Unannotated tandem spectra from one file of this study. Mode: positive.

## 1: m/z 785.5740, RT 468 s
strong (>30%): 184.0733 185.0772
medium (5-30%): 207.9980 186.0776

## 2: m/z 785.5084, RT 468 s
strong (>30%): 184.0733
medium (5-30%): 185.0770 207.9981 186.0774

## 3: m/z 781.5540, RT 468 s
strong (>30%): 184.0733
weak (<5%): 146.9814 598.4868 86.0964

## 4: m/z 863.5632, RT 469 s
strong (>30%): 603.5356 184.0733
medium (5-30%): 732.5600 220.7551

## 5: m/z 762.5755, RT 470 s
strong (>30%): 577.5188
medium (5-30%): 184.0732 185.0768 186.0777 95.0855 237.2206
weak (<5%): 578.5212 81.0698 97.1011

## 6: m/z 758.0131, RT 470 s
strong (>30%): 184.0732

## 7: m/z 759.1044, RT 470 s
strong (>30%): 184.0733
weak (<5%): 185.0768

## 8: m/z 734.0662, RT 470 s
strong (>30%): 184.0733
medium (5-30%): 185.0768

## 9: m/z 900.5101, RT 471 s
strong (>30%): 780.5518 721.4776 597.4820 146.9819
medium (5-30%): 86.0963 575.4996 560.2386 313.9777 185.0627 281.9866

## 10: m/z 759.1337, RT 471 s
strong (>30%): 184.0733
medium (5-30%): 185.0768

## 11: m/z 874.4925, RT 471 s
strong (>30%): 754.5369 571.4695 695.4595 146.9818
medium (5-30%): 658.7439 799.6465 86.0966 260.2142 556.8069 94.0382

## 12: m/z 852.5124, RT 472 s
strong (>30%): 754.5283 571.4688 695.4630 146.9820
medium (5-30%): 310.6952 216.1609

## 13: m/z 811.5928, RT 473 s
strong (>30%): 184.0734 185.0771
medium (5-30%): 186.0781 207.9982

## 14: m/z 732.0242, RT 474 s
strong (>30%): 184.0733

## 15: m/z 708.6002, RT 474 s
strong (>30%): 184.0734 185.0770 186.0778

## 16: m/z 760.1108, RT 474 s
strong (>30%): 184.0734
medium (5-30%): 185.0768

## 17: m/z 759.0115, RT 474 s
strong (>30%): 184.0733

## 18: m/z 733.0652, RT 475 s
strong (>30%): 184.0732
weak (<5%): 185.0767

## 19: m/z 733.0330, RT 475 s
strong (>30%): 184.0733
weak (<5%): 185.0768

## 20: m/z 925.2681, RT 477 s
strong (>30%): 355.0691 356.0708
medium (5-30%): 299.0613 430.0887 359.0319 919.3311 425.7437 508.8284 429.0863 237.1000

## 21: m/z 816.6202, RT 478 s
strong (>30%): 184.0732
medium (5-30%): 758.5681
weak (<5%): 300.2025 533.5359

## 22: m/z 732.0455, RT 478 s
strong (>30%): 184.0733

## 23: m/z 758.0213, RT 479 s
strong (>30%): 184.0733

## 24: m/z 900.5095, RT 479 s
strong (>30%): 780.5513 597.4829 721.4719 146.9816
medium (5-30%): 86.0965 506.6573

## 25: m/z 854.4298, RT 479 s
strong (>30%): 734.4698
medium (5-30%): 501.8316 168.1604 67.9986

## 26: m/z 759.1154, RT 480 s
strong (>30%): 184.0733
weak (<5%): 185.0768

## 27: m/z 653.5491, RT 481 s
strong (>30%): 653.5478
medium (5-30%): 95.0854 563.2785 625.2162 132.0471 183.2200 73.9384

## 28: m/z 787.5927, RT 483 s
strong (>30%): 184.0734 185.0770
medium (5-30%): 186.0779 603.5336
weak (<5%): 787.5833

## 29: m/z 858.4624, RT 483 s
strong (>30%): 760.4869
medium (5-30%): 298.0863 488.1955
weak (<5%): 634.3299 542.0753 552.3369 540.7212 359.8607

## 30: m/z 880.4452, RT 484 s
strong (>30%): 760.4876
medium (5-30%): 364.8759 764.5341
weak (<5%): 489.3839 504.7467 645.6872 277.3045 138.0996

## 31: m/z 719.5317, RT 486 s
strong (>30%): 184.0733 578.5128
medium (5-30%): 577.5114 185.0769 576.5043
weak (<5%): 186.0779

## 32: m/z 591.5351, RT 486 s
strong (>30%): 591.5312
medium (5-30%): 109.1014 81.0699 97.1012 67.0544 272.8741 574.9164 181.9891 136.9376 55.0547

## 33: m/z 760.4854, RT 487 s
strong (>30%): 184.0734
medium (5-30%): 185.0769 186.0776

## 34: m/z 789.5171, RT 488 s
strong (>30%): 648.5048 604.5399 164.0081
medium (5-30%): 120.9660 184.0732 746.4682 789.5245 626.5211 412.2538 83.9828

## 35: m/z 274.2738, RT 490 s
strong (>30%): 274.2738
weak (<5%): 155.1634

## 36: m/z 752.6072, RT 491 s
strong (>30%): 184.0734

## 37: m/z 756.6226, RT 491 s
strong (>30%): 184.0734 185.0766
medium (5-30%): 186.0778

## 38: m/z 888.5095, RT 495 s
strong (>30%): 768.5532 709.4743 585.4848
medium (5-30%): 146.9828 86.0967 236.1191 123.9758 548.2326 622.6000 583.3605

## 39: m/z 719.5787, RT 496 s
strong (>30%): 184.0734
medium (5-30%): 185.0770

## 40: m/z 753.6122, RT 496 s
strong (>30%): 184.0733

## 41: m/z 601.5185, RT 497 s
strong (>30%): 601.5218
medium (5-30%): 89.0597 95.0854 404.8478 133.0863 81.0703 583.7607 161.1319 192.1992 441.0562

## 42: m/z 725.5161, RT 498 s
strong (>30%): 725.5162
medium (5-30%): 497.3100 469.2806
weak (<5%): 206.7817 85.0610

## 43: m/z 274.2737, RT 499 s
strong (>30%): 274.2739
weak (<5%): 91.3749 259.8355

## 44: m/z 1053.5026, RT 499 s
strong (>30%): 933.5461 286.9899
medium (5-30%): 544.3801 197.7789

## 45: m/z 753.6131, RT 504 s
strong (>30%): 184.0733

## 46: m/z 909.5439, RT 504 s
strong (>30%): 286.9901 909.5418
weak (<5%): 196.1359 626.7164

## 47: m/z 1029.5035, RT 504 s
strong (>30%): 909.5430 286.9902
medium (5-30%): 909.3728 1029.4928 425.1407
weak (<5%): 135.0416 235.9981

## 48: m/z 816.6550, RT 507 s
strong (>30%): 88.1121
medium (5-30%): 718.4703
weak (<5%): 719.4634

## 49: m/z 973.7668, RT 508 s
strong (>30%): 973.7638
medium (5-30%): 446.8611 907.3436 848.3297 191.7891 352.8958 189.0367

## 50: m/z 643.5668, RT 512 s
strong (>30%): 643.5665
medium (5-30%): 95.0856 167.8509 371.3283 71.0860 93.0154

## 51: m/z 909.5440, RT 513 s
strong (>30%): 286.9897 909.5324
medium (5-30%): 632.5658 747.4963 608.5620 360.7400 114.9311 83.0798

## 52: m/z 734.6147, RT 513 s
strong (>30%): 184.0733

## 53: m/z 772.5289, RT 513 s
strong (>30%): 184.0733

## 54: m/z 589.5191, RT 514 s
strong (>30%): 589.5181
medium (5-30%): 220.0714 521.8345 464.7498 433.8641 175.0021 81.0703

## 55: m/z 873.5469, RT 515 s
strong (>30%): 694.5113 753.5803 570.5220
medium (5-30%): 775.5007 86.0963 681.8358 231.8633 111.1493 73.9928 63.9148

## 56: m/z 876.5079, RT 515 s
strong (>30%): 756.5548 573.4846 697.4799 146.9819
medium (5-30%): 551.5078 86.0965

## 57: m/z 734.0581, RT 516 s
strong (>30%): 184.0733

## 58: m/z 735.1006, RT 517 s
strong (>30%): 184.0732

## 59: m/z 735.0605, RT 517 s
strong (>30%): 184.0731
weak (<5%): 185.0765

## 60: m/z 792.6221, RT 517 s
strong (>30%): 184.0733
medium (5-30%): 607.5560 734.5670
weak (<5%): 606.5525 651.5346

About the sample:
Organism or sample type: Homo sapiens
Instrument: Thermo Q Exactive Orbitrap
Strain: 22Rv1
Material: prostate cancer cells
Genotype: THEM6 knockout 1 (CRISPR)
Extract: butanol-methanol 1:1
Sample: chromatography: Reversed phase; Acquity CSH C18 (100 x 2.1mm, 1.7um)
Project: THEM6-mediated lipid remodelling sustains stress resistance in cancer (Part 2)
